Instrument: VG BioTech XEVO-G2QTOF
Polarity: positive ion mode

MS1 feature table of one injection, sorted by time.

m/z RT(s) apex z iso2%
626.266 387 5.0e2 1 -
112.018 387 6.6e2 - -
529.200 388 5.6e2 - -
163.040 388 5.0e2 - -
553.248 388 8.6e2 - -
529.190 388 5.9e2 - -
535.228 388 5.9e2 - -
710.249 388 5.4e2 - -
535.238 388 7.7e2 - -
709.388 388 9.1e2 - -
709.377 389 9.5e2 - -
158.961 389 8.6e2 - -
553.254 389 6.2e2 - -
710.386 389 4.8e2 - -
529.191 389 6.5e2 - -
691.374 389 5.8e2 - -
529.198 390 4.7e2 - -
277.216 392 7.6e2 - -
525.267 392 6.4e2 1 13
565.213 392 6.0e2 - -
112.018 392 7.8e2 - -
620.327 393 6.1e2 - -
525.274 393 6.0e2 - -
110.019 393 4.9e2 - -
158.962 394 6.4e2 - -
326.088 395 5.1e2 - -
529.227 396 9.6e2 - -
550.148 396 4.7e2 - -
332.086 396 4.6e2 - -
325.089 396 1.2e3 2 -
475.173 396 1.1e3 - -
324.098 396 7.0e2 - -
431.185 396 7.0e2 - -
530.207 396 9.7e2 - -
513.205 396 9.1e2 1 -
551.162 396 4.7e2 - -
496.201 397 7.0e2 - -
544.219 397 1.3e3 - -
491.171 397 8.3e2 1 -
1035.361 397 5.6e2 - -
324.092 397 5.2e2 - -
556.256 397 1.3e3 - -
1019.390 397 7.7e2 - -
565.148 397 1.4e3 - -
1039.387 397 9.7e2 - -
1019.365 397 8.4e2 - -
550.157 397 8.0e2 - -
476.181 397 4.6e2 - -
530.200 398 1.1e3 - -
450.199 398 9.4e2 - -
1053.378 398 1.3e3 1 27
568.216 398 1.2e3 - -
496.191 398 7.6e2 - -
475.178 398 1.3e3 - -
1023.389 398 8.0e2 - -
530.227 398 5.0e2 - -
332.085 398 6.0e2 - -
324.097 398 4.7e2 - -
326.086 398 6.2e2 - -
545.221 398 5.3e2 - -
568.223 398 1.0e3 - -
334.084 398 5.9e2 - -
565.165 399 4.5e2 - -
333.085 399 1.5e3 - -
324.093 399 4.8e2 - -
316.106 399 7.5e2 1 -
530.216 399 7.2e2 - -
1037.408 399 5.6e2 - -
431.185 399 5.5e2 - -
556.253 399 8.6e2 - -
334.082 399 5.6e2 - -
1022.407 399 5.3e2 - -
550.152 399 4.6e2 - -
523.210 399 5.2e2 - -
549.143 400 7.5e2 - -
502.278 400 9.8e2 1 -
535.235 400 5.0e2 - -
549.161 400 8.7e2 - -
502.289 400 6.4e2 - -
449.200 400 6.5e2 1 -
163.039 400 4.9e2 - -
333.090 401 6.6e2 - -
192.138 401 4.9e2 - -
651.304 402 8.8e2 - -
494.200 403 6.1e2 - -
542.219 404 4.8e2 - -
542.229 404 6.7e2 1 -
558.258 405 1.1e3 - -
558.252 405 1.1e3 - -
493.191 405 8.4e2 - -
523.215 405 4.6e2 - -
540.230 405 4.6e2 - -
163.039 407 5.4e2 - -
509.188 409 7.7e2 - -
527.188 410 5.3e2 - -
228.193 411 6.6e2 - -
158.961 412 7.4e2 - -
228.196 413 1.0e3 - -
689.350 414 4.7e2 - -
228.196 414 1.0e3 - -
630.273 414 7.6e2 1 -
671.345 415 5.6e2 - -
158.153 418 7.5e2 - -
158.959 421 5.7e2 - -
163.039 424 4.5e2 - -
163.038 427 4.6e2 - -
158.961 427 7.3e2 - -
541.207 429 7.9e2 - -
184.986 439 4.7e2 - -
158.962 442 6.8e2 - -
634.291 444 7.0e2 - -
527.191 444 6.6e2 1 -
184.985 446 4.7e2 - -
158.964 447 4.7e2 - -
449.232 448 1.1e3 - -
316.285 453 9.8e2 - -
158.961 454 6.1e2 - -
163.039 457 4.8e2 - -
209.060 458 1.3e3 - -
184.986 458 4.6e2 - -
512.193 460 9.5e2 - -
528.236 460 4.6e2 - -
308.615 461 4.5e2 - -
345.603 461 5.1e2 - -
305.569 461 5.8e2 - -
1059.329 462 5.4e2 - -
550.158 462 8.4e2 1 -
475.171 462 5.8e2 - -
556.256 462 8.7e2 1 9
553.237 462 5.1e2 - -
608.142 462 5.6e2 - -
316.102 463 9.2e2 - -
550.166 463 4.8e2 - -
172.169 463 1.1e3 1 -
1050.341 463 9.9e2 - -
1059.324 463 5.4e2 - -
1038.408 463 1.1e3 - -
1059.352 463 7.7e2 1 -
1050.832 463 5.8e2 - -
495.195 463 5.0e2 - -
529.225 463 8.8e2 - -
324.087 463 6.6e2 2 -
1049.345 463 9.0e2 2 -
553.226 463 7.3e2 - -
551.165 463 4.5e2 - -
308.615 463 5.7e2 - -
1039.405 463 5.2e2 - -
785.266 463 5.0e2 2 -
475.176 464 5.5e2 - -
326.589 464 5.4e2 - -
305.572 464 6.5e2 2 -
316.103 464 9.1e2 1 -
550.158 464 9.8e2 - -
308.112 464 9.2e2 - -
345.597 464 5.5e2 2 -
305.575 465 4.8e2 - -
326.086 465 1.4e3 1 -
345.602 465 4.5e2 2 -
304.575 465 1.1e3 - -
316.099 465 7.6e2 2 -
494.194 465 1.2e3 - -
319.225 469 6.0e2 1 -
163.038 470 5.1e2 - -
184.985 471 4.7e2 - -
318.301 472 6.9e2 - -
163.038 477 4.8e2 - -
184.985 478 5.3e2 - -
158.962 478 6.1e2 - -
511.200 478 5.7e2 - -
163.039 481 5.0e2 - -
184.986 482 4.8e2 - -
431.222 486 5.6e2 - -
184.986 487 5.8e2 - -
139.988 490 4.9e2 - -
184.986 494 5.2e2 - -
184.985 494 6.3e2 - -
158.962 495 4.7e2 - -
163.039 495 5.0e2 - -
184.985 498 5.8e2 - -
184.986 501 5.4e2 - -
184.982 502 6.6e2 - -
184.985 502 4.9e2 - -
90.506 503 4.5e2 - -
367.150 504 5.5e2 - -
353.269 504 1.2e3 1 -
163.039 504 5.3e2 - -
184.985 507 5.7e2 - -
184.984 509 5.8e2 - -
279.232 509 4.6e2 1 -
184.985 510 5.9e2 - -
518.325 511 1.0e3 - -
111.521 513 4.8e2 - -
279.230 513 5.6e2 1 -
139.987 517 5.3e2 - -
184.984 517 6.0e2 - -
184.985 518 6.6e2 - -
90.507 520 4.7e2 - -
184.984 522 6.5e2 - -
111.521 525 5.4e2 - -
163.040 526 5.1e2 - -
90.507 527 5.2e2 - -
90.506 529 5.3e2 - -
184.986 536 6.5e2 - -
90.504 536 4.9e2 - -
90.506 538 5.3e2 - -
111.521 543 5.2e2 - -
184.986 545 6.7e2 - -
163.038 545 4.9e2 - -
478.287 546 4.8e2 - -
521.335 546 4.8e2 - -
521.347 547 5.5e2 - -
520.335 549 1.0e3 - -
184.986 551 9.4e2 - -
261.224 551 6.1e2 - -
354.273 552 5.8e2 - -
139.988 553 5.9e2 - -
90.508 554 4.6e2 - -
90.504 560 5.1e2 - -
90.505 565 6.3e2 - -
184.982 566 5.2e2 - -
111.521 567 6.0e2 - -
90.506 568 5.2e2 1 -
184.986 572 9.2e2 - -
90.506 573 6.2e2 - -
354.410 575 4.8e2 - -
90.505 576 4.9e2 - -
90.507 577 5.4e2 - -
184.988 579 7.5e2 - -
255.233 582 4.5e2 - -
184.985 583 8.3e2 - -
90.508 585 5.1e2 - -
163.038 589 6.0e2 - -
496.343 589 5.1e2 1 -
496.334 589 4.9e2 - -
184.985 591 9.2e2 - -
496.341 591 5.3e2 - -
111.522 591 5.1e2 - -
111.521 594 6.5e2 - -
186.981 596 4.7e2 - -
90.506 600 7.3e2 - -
90.503 601 4.5e2 - -
139.987 602 7.5e2 - -
149.023 602 8.1e2 - -
113.017 603 5.0e2 - -
139.991 604 5.4e2 - -
149.024 606 1.5e3 - -
184.986 606 9.4e2 - -
139.990 607 6.7e2 - -
283.265 608 5.2e2 - -
163.039 611 5.9e2 - -
139.990 611 5.9e2 - -
283.262 611 5.8e2 - -
251.138 612 4.6e2 - -
283.264 613 7.7e2 - -
184.982 621 5.9e2 - -
251.139 621 4.7e2 - -
283.264 627 8.2e2 - -
255.212 628 4.9e2 - -
163.040 628 7.6e2 - -
173.133 629 5.7e2 - -
255.213 629 4.7e2 - -
163.039 630 6.2e2 - -
223.989 631 5.5e2 - -
283.264 633 7.9e2 - -
449.108 633 4.9e2 - -
186.980 634 4.6e2 - -
223.989 638 5.7e2 1 -
223.987 639 5.2e2 - -
111.522 639 5.5e2 - -
111.519 640 4.7e2 - -
223.990 641 5.3e2 - -
283.265 642 6.8e2 - -
111.521 643 7.2e2 - -
184.985 643 1.2e3 - -
113.016 644 4.9e2 - -
90.506 644 7.2e2 - -
186.980 644 4.6e2 - -
139.988 644 7.9e2 - -
607.258 647 8.6e2 - -
283.260 647 6.4e2 - -
608.261 648 6.5e2 - -
606.249 649 8.3e2 - -
606.240 649 7.6e2 - -
606.239 650 4.6e2 - -
281.248 651 7.9e2 - -
224.165 651 6.4e2 - -
255.232 652 5.1e2 - -
171.147 652 4.5e2 - -
449.109 652 5.2e2 - -
153.128 652 4.9e2 - -
181.124 652 5.0e2 - -
607.263 652 4.8e2 - -
599.399 652 4.8e2 - -
265.253 653 4.6e2 - -
297.242 653 6.6e2 - -
142.122 653 5.0e2 - -
503.334 654 5.0e2 - -
465.378 654 4.6e2 - -
223.987 654 4.8e2 - -
255.231 654 8.3e2 - -
607.254 654 6.1e2 - -
653.449 654 1.2e3 1 -
482.396 654 4.8e2 - -
279.231 654 9.5e2 - -
421.350 654 5.9e2 - -
240.159 654 4.6e2 - -
249.258 656 8.5e2 - -
459.309 656 6.7e2 1 -
333.302 656 4.8e2 - -
435.286 656 6.4e2 - -
352.320 656 5.8e2 - -
621.270 656 5.9e2 - -
547.357 656 4.7e2 - -
618.422 656 1.1e3 - -
383.253 656 8.7e2 1 -
167.105 656 6.4e2 - -
149.025 656 5.9e2 - -
591.388 656 4.8e2 - -
600.407 656 1.3e3 - -
110.020 656 6.3e2 - -
233.152 656 6.3e2 - -
382.247 656 4.8e2 - -
435.292 656 5.3e2 - -
317.211 657 1.1e3 - -
672.423 657 4.6e2 - -
581.404 657 4.6e2 - -
615.404 657 1.2e3 - -
383.259 657 1.0e3 - -
381.241 657 7.7e2 - -
482.403 657 6.2e2 - -
618.435 657 5.3e2 - -
240.161 657 5.4e2 - -
438.377 657 4.8e2 1 -
163.111 657 5.4e2 - -
146.980 657 4.7e2 - -
618.415 657 8.9e2 - -
316.201 657 4.5e2 - -
459.310 657 8.5e2 - -
153.128 657 6.5e2 - -
291.192 657 4.6e2 - -
526.436 657 5.1e2 - -
421.354 658 6.8e2 - -
383.253 658 5.5e2 - -
377.326 658 1.1e3 - -
617.408 658 5.4e2 - -
255.230 658 4.6e2 - -
297.241 658 6.3e2 - -
284.267 658 1.4e3 - -
617.424 658 5.7e2 - -
503.335 658 4.9e2 - -
621.267 659 5.6e2 - -
153.129 659 5.2e2 - -
421.347 659 4.6e2 - -
371.257 659 4.6e2 - -
638.317 659 8.3e2 - -
638.292 659 4.6e2 1 -
377.321 660 6.9e2 - -
721.380 660 4.5e2 - -
110.019 660 5.8e2 - -
621.270 660 5.7e2 - -
637.270 660 1.2e3 - -
149.023 661 9.7e2 - -
637.257 661 7.0e2 - -
339.347 661 1.3e3 1 -
356.352 661 5.8e2 - -
268.270 661 5.1e2 - -
284.271 661 6.3e2 - -
110.018 661 5.1e2 - -
282.254 661 4.8e2 - -
339.343 662 1.3e3 - -
128.106 662 5.9e2 - -
315.255 662 5.4e2 - -
149.023 662 9.2e2 - -
171.151 662 8.1e2 - -
279.235 662 5.4e2 - -
621.283 662 6.2e2 - -
339.346 663 1.5e3 - -
608.272 663 5.1e2 - -
171.149 663 8.6e2 1 -
181.120 663 5.9e2 - -
171.145 663 6.1e2 - -
202.182 663 5.4e2 - -
339.341 664 7.5e2 - -
181.122 664 9.1e2 - -
615.410 664 5.4e2 - -
153.126 664 4.7e2 - -
624.256 664 5.7e2 - -
124.087 664 5.5e2 - -
279.232 664 5.0e2 - -
100.076 664 4.6e2 - -
626.271 664 1.0e3 - -
599.409 664 6.1e2 - -
271.284 664 5.2e2 - -
85.076 664 1.5e3 - -
136.022 664 5.2e2 - -
146.984 665 4.6e2 - -
257.263 665 5.1e2 - -
637.263 665 4.6e2 - -
653.258 666 5.2e2 - -
669.258 666 5.8e2 1 -
